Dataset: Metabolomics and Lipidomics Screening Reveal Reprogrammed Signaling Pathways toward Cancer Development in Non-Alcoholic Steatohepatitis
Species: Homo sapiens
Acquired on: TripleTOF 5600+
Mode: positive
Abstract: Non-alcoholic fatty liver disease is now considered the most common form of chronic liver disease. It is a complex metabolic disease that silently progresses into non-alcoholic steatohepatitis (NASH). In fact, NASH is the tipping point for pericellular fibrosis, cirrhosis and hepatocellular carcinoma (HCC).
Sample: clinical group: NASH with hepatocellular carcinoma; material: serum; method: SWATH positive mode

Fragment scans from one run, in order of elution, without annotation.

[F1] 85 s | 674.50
m/z,intensité
191.040,42
203.052,69
216.923,40
254.823,52
256.820,100
258.817,38
372.738,46
430.697,35
488.658,59
490.655,73

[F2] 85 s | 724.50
m/z,intensité
191.040,28
203.053,100
216.923,33
256.821,33
372.740,29
430.695,32
432.693,38
546.615,30
548.613,40
550.607,34

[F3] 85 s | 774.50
m/z,intensité
203.054,81
430.698,62
488.658,66
490.654,71
548.613,67
604.577,63
606.571,100
608.569,92
664.532,89
666.529,77

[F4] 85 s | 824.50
m/z,intensité
203.053,100
383.115,47
662.530,39
664.528,53
666.524,60
778.451,46
780.445,77
782.439,86
784.438,72
802.435,55

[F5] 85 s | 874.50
m/z,intensité
203.052,100
383.116,48
680.500,24
778.452,35
780.448,54
782.444,71
784.440,45
796.423,27
798.411,28
800.407,25

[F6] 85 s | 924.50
m/z,intensité
203.053,100
383.117,70
782.451,69
784.441,67
786.435,61
794.439,54
796.426,56
798.418,62
800.416,59
802.422,48

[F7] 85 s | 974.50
m/z,intensité
203.052,52
780.447,79
782.442,100
784.443,80
786.437,52
796.425,50
798.419,53
800.411,44
956.319,49
958.314,51

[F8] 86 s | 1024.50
m/z,intensité
203.054,55
383.119,47
778.450,49
780.453,84
782.447,100
784.440,81
786.444,50
796.428,47
798.419,56
800.417,41

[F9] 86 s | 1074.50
m/z,intensité
203.052,72
383.117,58
778.446,57
780.447,99
782.442,100
784.433,99
786.437,74
796.418,60
798.416,60
958.312,55

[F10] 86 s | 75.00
m/z,intensité
53.003,4
58.065,5
58.881,6
59.061,100
60.063,14
61.040,16

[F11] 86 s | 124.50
m/z,intensité
56.048,8
58.064,86
59.071,46
60.079,7
80.947,14
84.043,24
104.106,11
118.085,100
119.088,15

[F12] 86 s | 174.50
m/z,intensité
59.061,21
70.065,24
80.947,26
82.944,9
85.028,14
110.071,10
118.085,100
119.089,9
130.089,9
162.111,34

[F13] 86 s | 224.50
m/z,intensité
61.039,5
80.946,27
82.943,10
90.975,12
104.991,6
191.042,11
203.052,100
204.057,26
205.057,8
205.159,6

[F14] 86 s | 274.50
m/z,intensité
80.948,100
82.945,30
90.977,11
96.921,9
104.993,17
149.024,28
165.015,13
203.054,84
204.057,13
225.036,15

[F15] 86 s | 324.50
m/z,intensité
80.948,43
82.946,16
138.907,12
140.904,9
191.042,16
196.866,9
198.864,8
203.053,100
204.058,13
216.925,16

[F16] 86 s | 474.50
m/z,intensité
80.947,46
196.866,57
198.862,58
203.052,63
216.923,71
254.824,58
256.821,100
258.819,48
314.782,61
316.778,42

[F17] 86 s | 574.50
m/z,intensité
191.041,36
196.866,51
198.864,51
203.054,38
216.924,47
254.826,68
256.822,100
258.820,58
372.739,60
374.737,44

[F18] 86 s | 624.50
m/z,intensité
191.041,35
198.862,38
203.052,60
216.922,38
254.825,63
256.822,100
258.819,50
430.698,51
432.696,60
434.693,36

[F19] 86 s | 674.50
m/z,intensité
191.040,51
203.053,100
254.825,55
256.822,90
258.819,43
372.737,42
374.735,41
430.699,46
488.657,68
490.653,70

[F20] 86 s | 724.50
m/z,intensité
203.053,100
216.924,33
219.027,34
256.823,32
372.738,27
430.699,30
432.694,38
546.614,43
548.613,42
550.609,30

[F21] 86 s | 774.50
m/z,intensité
203.054,73
488.661,59
490.657,68
548.615,67
604.576,70
606.572,100
608.571,75
662.536,58
664.533,82
666.530,72

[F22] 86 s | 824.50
m/z,intensité
203.053,100
383.118,47
548.611,36
664.531,62
666.528,57
668.524,41
778.445,40
780.451,71
782.445,71
784.447,56

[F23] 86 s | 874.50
m/z,intensité
203.052,69
383.116,36
680.503,33
778.448,40
780.444,81
782.441,100
784.440,55
796.425,37
798.422,40
800.410,34

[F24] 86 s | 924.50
m/z,intensité
203.054,100
383.115,52
780.447,63
782.444,69
784.444,74
786.437,67
788.448,55
796.426,69
798.418,88
800.412,79

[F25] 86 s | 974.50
m/z,intensité
203.054,52
780.451,86
782.449,100
784.445,93
786.445,49
796.420,48
798.424,54
956.320,56
958.319,56
960.316,55

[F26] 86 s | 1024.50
m/z,intensité
778.446,41
780.445,76
782.444,100
784.444,71
786.440,45
796.416,40
798.416,42
800.411,42
1014.285,39
1016.282,38

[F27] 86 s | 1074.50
m/z,intensité
203.052,80
383.117,60
778.443,43
780.447,86
782.441,100
784.437,76
798.415,55
956.324,38
958.312,40
1066.388,38

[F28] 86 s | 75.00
m/z,intensité
58.066,13
58.882,4
59.060,100
60.063,15
61.039,21

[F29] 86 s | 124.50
m/z,intensité
56.049,9
58.064,83
59.071,50
60.079,7
80.947,13
82.944,4
84.044,33
104.106,10
118.085,100
119.089,14

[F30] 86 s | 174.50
m/z,intensité
59.062,20
70.065,29
80.947,22
82.944,9
85.028,18
110.071,10
118.086,100
130.091,10
145.050,9
162.112,37

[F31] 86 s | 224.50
m/z,intensité
61.041,6
80.948,26
82.946,11
90.978,11
104.993,5
191.043,11
203.054,100
204.059,29
205.059,9
205.160,10

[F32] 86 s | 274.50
m/z,intensité
80.947,100
82.945,33
96.921,10
104.992,18
135.004,10
149.024,38
165.014,18
203.054,91
204.058,14
225.037,17

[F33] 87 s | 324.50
m/z,intensité
80.948,50
82.945,16
138.906,14
140.903,10
164.030,8
191.041,18
196.865,9
203.053,100
204.056,14
216.923,14

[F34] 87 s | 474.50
m/z,intensité
80.948,52
196.866,70
198.863,69
203.054,58
216.923,73
254.825,62
256.822,100
258.818,45
314.781,73
316.777,50

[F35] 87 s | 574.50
m/z,intensité
191.040,29
196.865,43
198.862,47
203.053,25
216.923,34
254.822,60
256.821,100
258.817,58
372.737,53
374.736,46

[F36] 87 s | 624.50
m/z,intensité
191.039,30
196.864,37
198.861,33
203.053,63
254.824,56
256.821,100
258.818,50
428.700,35
430.698,65
432.697,57

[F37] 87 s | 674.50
m/z,intensité
191.041,42
203.053,93
254.826,62
256.823,100
258.820,48
372.739,41
374.736,41
488.656,81
490.656,89
492.651,70

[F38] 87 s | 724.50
m/z,intensité
203.053,100
256.823,20
372.739,22
374.736,21
383.116,39
430.699,27
432.695,26
546.612,26
548.613,34
550.603,29

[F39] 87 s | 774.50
m/z,intensité
203.054,76
488.659,64
490.656,72
548.613,67
550.609,58
604.577,68
606.572,100
608.572,77
664.533,69
666.531,73

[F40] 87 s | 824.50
m/z,intensité
203.053,100
383.116,37
548.615,39
550.606,34
664.527,50
666.519,53
778.453,34
780.450,53
782.445,69
784.441,49

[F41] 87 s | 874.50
m/z,intensité
203.054,89
383.119,62
680.505,36
778.449,57
780.452,88
782.447,100
784.442,71
796.413,45
798.416,49
800.415,38

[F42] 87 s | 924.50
m/z,intensité
203.053,81
780.444,55
782.443,60
784.437,89
786.436,88
794.430,56
796.418,97
798.411,100
800.411,94
802.402,51

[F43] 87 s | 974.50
m/z,intensité
203.053,77
383.118,76
778.447,48
780.448,87
782.446,100
784.440,81
786.439,54
796.425,54
798.416,60
800.415,50

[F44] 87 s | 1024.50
m/z,intensité
203.052,52
383.116,50
778.441,40
780.444,68
782.441,100
784.439,74
786.439,42
796.417,43
798.416,55
800.407,32

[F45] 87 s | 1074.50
m/z,intensité
203.054,81
383.118,39
778.454,48
780.447,93
782.442,100
784.440,88
786.434,64
796.422,55
798.419,67
800.409,50

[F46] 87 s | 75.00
m/z,intensité
58.064,34
59.058,100
60.060,14
61.038,23

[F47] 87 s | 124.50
m/z,intensité
56.049,10
58.064,87
59.071,53
60.079,9
80.947,11
84.044,34
104.105,9
118.086,100
119.089,18

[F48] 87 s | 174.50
m/z,intensité
59.062,21
70.066,26
80.948,23
84.081,11
85.029,18
110.072,10
118.087,100
130.092,11
145.051,9
162.114,39

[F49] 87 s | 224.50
m/z,intensité
61.040,6
80.948,23
82.945,10
90.978,11
104.993,7
191.040,11
203.053,100
204.058,30
205.058,9
205.162,6

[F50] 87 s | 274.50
m/z,intensité
80.946,100
82.944,38
96.920,11
104.991,21
135.002,12
149.022,44
165.014,17
203.052,91
204.055,14
225.035,19

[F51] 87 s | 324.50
m/z,intensité
80.946,42
82.944,14
138.904,13
140.902,8
164.028,8
191.039,18
198.861,7
203.052,100
204.055,13
216.921,11

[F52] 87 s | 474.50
m/z,intensité
80.948,42
191.041,43
196.866,56
198.862,54
203.054,100
216.925,50
254.825,42
256.822,84
314.782,62
316.780,42

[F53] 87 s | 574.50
m/z,intensité
196.866,51
198.862,44
203.053,31
216.923,29
254.824,46
256.821,100
258.818,50
370.740,29
372.737,56
374.733,48

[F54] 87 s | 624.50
m/z,intensité
191.040,32
196.865,39
198.862,35
203.053,72
254.823,69
256.821,100
258.818,48
430.699,60
432.694,55
434.692,34

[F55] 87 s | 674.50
m/z,intensité
191.040,40
203.054,59
254.825,66
256.823,100
258.820,51
372.741,50
374.737,48
488.654,72
490.657,84
492.652,50

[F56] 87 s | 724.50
m/z,intensité
203.053,100
219.024,29
256.821,29
372.737,29
383.116,41
430.699,41
432.693,45
546.614,56
548.611,66
550.607,54

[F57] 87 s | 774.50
m/z,intensité
203.053,83
488.653,68
546.613,66
548.610,79
604.574,79
606.571,95
608.564,100
664.529,85
666.528,76
724.481,67

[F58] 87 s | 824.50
m/z,intensité
203.052,80
662.528,50
664.527,62
666.527,68
668.522,46
778.444,46
780.444,83
782.444,100
784.443,96
786.433,47

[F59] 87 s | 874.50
m/z,intensité
203.053,100
383.117,72
682.496,25
778.454,38
780.448,76
782.447,79
784.443,49
796.418,32
798.412,36
800.416,30

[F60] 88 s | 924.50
m/z,intensité
203.053,82
782.444,75
784.440,87
786.442,100
788.429,56
794.432,63
796.412,83
798.417,95
800.418,79
802.415,55

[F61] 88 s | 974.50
m/z,intensité
203.052,46
778.440,46
780.442,85
782.440,100
784.437,73
786.437,49
798.412,65
800.410,56
956.320,47
958.319,53

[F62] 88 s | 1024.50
m/z,intensité
203.052,96
383.115,84
778.446,47
780.447,100
782.446,100
784.441,92
786.438,55
796.418,52
798.418,63
800.410,60

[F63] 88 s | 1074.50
m/z,intensité
203.053,57
383.119,60
778.445,56
780.449,91
782.450,100
784.441,92
786.438,49
796.424,50
798.416,56
800.416,43

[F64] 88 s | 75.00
m/z,intensité
58.064,36
59.059,100
60.061,14
61.038,22

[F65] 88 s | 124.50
m/z,intensité
56.050,11
58.065,87
59.072,50
60.080,8
61.040,5
80.948,11
84.045,35
104.108,9
118.087,100
119.091,15

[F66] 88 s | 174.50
m/z,intensité
59.061,22
70.065,25
80.947,24
84.081,10
85.027,19
103.038,10
110.070,11
118.085,100
145.049,10
162.112,40

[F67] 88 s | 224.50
m/z,intensité
61.039,8
80.947,20
82.944,9
90.976,10
104.991,7
191.040,12
203.051,100
204.056,33
205.056,8
205.156,8

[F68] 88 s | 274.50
m/z,intensité
80.946,100
82.943,34
96.919,9
104.991,16
135.002,13
149.023,41
165.014,16
203.052,90
204.056,12
225.035,23

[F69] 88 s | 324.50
m/z,intensité
80.948,40
82.945,19
138.907,14
140.904,9
164.030,8
191.042,15
196.865,7
203.053,100
204.058,12
216.924,10

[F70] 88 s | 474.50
m/z,intensité
196.864,50
198.862,63
203.052,48
216.923,48
254.823,47
256.820,100
258.818,42
312.783,46
314.780,73
316.777,46

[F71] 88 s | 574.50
m/z,intensité
191.040,32
196.864,45
198.862,45
203.053,23
216.923,24
254.824,44
256.821,100
258.817,46
372.738,44
374.737,48

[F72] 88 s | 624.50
m/z,intensité
196.866,36
198.864,37
203.054,77
254.825,44
256.823,100
258.821,46
428.698,33
430.696,54
432.694,68
434.691,39

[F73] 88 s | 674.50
m/z,intensité
191.041,42
203.053,100
254.824,42
256.821,89
258.817,37
372.737,41
383.115,46
486.655,37
488.655,75
490.652,87

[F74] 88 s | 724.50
m/z,intensité
203.052,100
256.818,29
372.733,29
374.733,25
383.113,33
430.693,29
432.691,23
546.610,27
548.610,38
550.606,31

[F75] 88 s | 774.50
m/z,intensité
203.052,100
383.116,54
430.693,48
432.692,44
548.608,52
604.570,46
606.568,67
608.563,52
664.528,47
666.522,46

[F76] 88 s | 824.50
m/z,intensité
203.051,92
548.609,44
662.527,45
664.524,56
666.520,59
778.450,40
780.440,83
782.438,100
784.437,68
786.434,45

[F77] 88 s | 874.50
m/z,intensité
203.052,100
383.114,76
680.505,34
682.493,30
778.439,39
780.450,77
782.441,80
784.438,50
798.416,39
800.407,27

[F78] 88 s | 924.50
m/z,intensité
203.052,100
383.117,78
724.481,83
780.438,67
782.441,79
784.446,96
786.431,96
796.422,91
798.416,100
800.413,90

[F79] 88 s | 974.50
m/z,intensité
203.051,90
383.114,78
780.443,79
782.443,100
784.438,79
786.435,53
798.417,58
800.410,48
958.312,57
960.305,46

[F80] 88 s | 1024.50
m/z,intensité
203.053,51
383.118,48
780.447,86
782.445,100
784.441,78
786.435,60
796.420,53
798.419,59
800.412,46
1016.271,47

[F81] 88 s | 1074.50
m/z,intensité
203.051,42
383.112,68
778.443,62
780.440,70
782.446,100
784.443,65
786.437,47
798.424,46
958.311,42
1072.239,42

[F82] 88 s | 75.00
m/z,intensité
58.066,45
59.060,100
60.063,15
61.039,22

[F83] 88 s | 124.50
m/z,intensité
56.050,10
58.065,83
59.071,49
60.079,7
70.065,21
80.947,10
84.044,33
104.107,7
118.086,100
119.089,13

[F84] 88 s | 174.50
m/z,intensité
58.064,10
59.063,19
70.064,28
80.947,18
85.027,17
103.038,11
118.085,100
119.088,9
145.049,9
162.112,42

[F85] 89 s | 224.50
m/z,intensité
61.038,6
80.946,19
82.943,10
90.974,9
104.990,6
191.039,11
203.050,100
204.055,30
205.055,12
205.157,9

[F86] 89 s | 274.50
m/z,intensité
80.946,100
82.943,31
96.920,10
104.991,21
135.001,10
149.022,43
165.012,19
203.051,92
204.054,13
225.033,22

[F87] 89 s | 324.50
m/z,intensité
80.947,31
82.944,11
138.906,12
140.904,8
164.030,8
191.041,16
196.864,6
203.053,100
204.057,14
216.922,8

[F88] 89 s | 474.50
m/z,intensité
80.946,48
196.863,67
198.861,72
203.051,76
216.922,53
254.822,55
256.819,100
258.816,46
314.778,71
316.776,63

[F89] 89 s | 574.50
m/z,intensité
191.040,33
196.865,40
198.862,54
203.053,36
254.823,58
256.821,100
258.818,56
372.739,47
374.736,49
376.734,28

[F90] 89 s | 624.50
m/z,intensité
196.864,39
198.862,37
203.052,56
254.823,64
256.821,100
258.817,51
372.739,36
430.698,49
432.696,55
434.691,33

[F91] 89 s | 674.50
m/z,intensité
203.052,100
256.822,87
258.817,40
314.779,38
372.739,40
383.116,45
488.657,78
490.650,74
492.652,56
494.839,36

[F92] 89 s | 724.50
m/z,intensité
203.052,100
256.819,37
372.739,33
383.116,42
430.697,45
432.692,35
546.611,55
548.614,69
550.606,51
564.583,30

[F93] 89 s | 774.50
m/z,intensité
203.052,95
430.699,62
488.655,64
490.653,80
548.614,77
604.573,75
606.572,100
608.569,81
664.528,77
666.526,67

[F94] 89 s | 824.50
m/z,intensité
203.052,100
383.115,61
490.653,31
548.613,32
662.529,33
664.532,43
666.527,44
780.445,42
782.440,48
784.442,34

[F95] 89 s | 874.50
m/z,intensité
203.054,73
383.119,41
680.509,36
682.503,38
778.451,41
780.447,87
782.445,100
784.440,72
796.429,46
798.424,30

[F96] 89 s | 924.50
m/z,intensité
203.052,100
383.116,93
722.489,49
780.443,48
782.441,57
784.434,88
786.435,75
796.407,67
798.418,70
800.411,64

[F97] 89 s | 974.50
m/z,intensité
203.052,81
383.117,63
780.451,99
782.445,100
784.446,86
786.439,57
796.416,59
798.419,75
800.420,64
956.321,59

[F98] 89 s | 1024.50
m/z,intensité
203.054,58
383.119,55
778.456,49
780.453,100
782.455,100
784.445,79
786.440,52
796.424,57
798.416,70
800.416,52

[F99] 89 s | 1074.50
m/z,intensité
203.051,76
383.115,56
778.446,42
780.447,83
782.437,100
784.434,71
786.431,38
798.416,50
800.408,43
1072.235,39

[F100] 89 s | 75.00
m/z,intensité
58.065,48
58.882,4
59.060,100
60.045,18
60.062,8
61.040,27
70.064,4

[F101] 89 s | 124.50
m/z,intensité
56.048,13
58.064,91
59.071,52
70.065,51
80.948,9
84.043,35
104.107,9
116.072,7
118.085,100
119.089,13

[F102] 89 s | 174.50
m/z,intensité
58.064,10
59.062,18
70.064,22
80.946,18
85.027,20
103.038,11
110.070,10
118.085,100
145.049,11
162.111,46

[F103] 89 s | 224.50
m/z,intensité
61.040,6
80.947,15
82.945,7
90.977,7
144.100,11
191.039,8
203.052,100
204.056,37
205.058,7
205.158,7

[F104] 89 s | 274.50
m/z,intensité
80.947,97
82.944,32
96.921,10
104.991,17
149.023,37
160.034,9
165.013,16
203.053,100
204.055,11
225.033,21

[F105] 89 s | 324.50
m/z,intensité
80.947,35
82.945,12
138.906,13
140.904,10
160.033,9
164.030,8
191.041,20
203.053,100
204.056,11
216.924,10

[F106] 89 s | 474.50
m/z,intensité
80.946,58
191.040,51
196.864,76
198.862,73
203.052,82
254.823,66
256.821,100
258.816,46
312.780,48
314.777,62

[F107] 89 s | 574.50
m/z,intensité
196.865,60
198.861,62
203.053,49
254.824,43
256.820,100
258.816,50
372.738,47
374.736,46
376.929,39
378.924,31

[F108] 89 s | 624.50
m/z,intensité
196.865,37
203.052,49
254.824,42
256.819,100
258.816,43
428.699,32
430.696,75
432.694,74
434.691,44
490.652,32

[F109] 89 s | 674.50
m/z,intensité
203.052,100
254.822,48
256.821,98
258.817,54
314.779,48
372.739,50
383.118,45
488.654,75
490.653,73
492.651,49

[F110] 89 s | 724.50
m/z,intensité
203.052,100
256.819,32
372.737,36
374.735,29
383.115,48
430.694,32
432.690,26
546.611,31
548.610,49
550.606,27

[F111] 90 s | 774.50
m/z,intensité
203.052,71
430.697,66
490.653,70
546.614,65
548.612,78
604.575,65
606.573,100
608.565,77
664.529,72
666.526,72

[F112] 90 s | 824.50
m/z,intensité
203.052,100
383.116,44
488.656,33
490.652,33
548.613,32
664.524,46
666.521,45
780.442,48
782.437,52
784.436,42

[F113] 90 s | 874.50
m/z,intensité
203.053,100
383.117,87
682.500,36
778.455,32
780.450,52
782.443,62
784.440,39
796.419,26
798.413,42
800.415,29

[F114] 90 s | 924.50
m/z,intensité
203.051,100
383.114,95
548.610,43
724.476,50
782.440,52
784.441,56
786.434,62
796.422,66
798.417,56
800.411,52

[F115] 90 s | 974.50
m/z,intensité
203.053,100
383.118,74
778.452,39
780.448,65
782.448,75
784.447,61
786.439,45
798.422,55
800.414,38
958.316,42

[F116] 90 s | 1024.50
m/z,intensité
203.054,68
383.118,66
778.456,40
780.449,76
782.448,100
784.444,78
786.439,51
796.427,50
798.418,67
800.424,49

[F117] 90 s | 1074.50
m/z,intensité
203.052,79
383.116,100
778.455,39
780.440,92
782.446,85
784.443,81
786.428,44
796.416,54
798.420,45
800.418,44

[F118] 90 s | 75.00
m/z,intensité
53.001,5
56.048,4
58.064,54
59.059,100
60.044,76
61.039,29
70.064,11
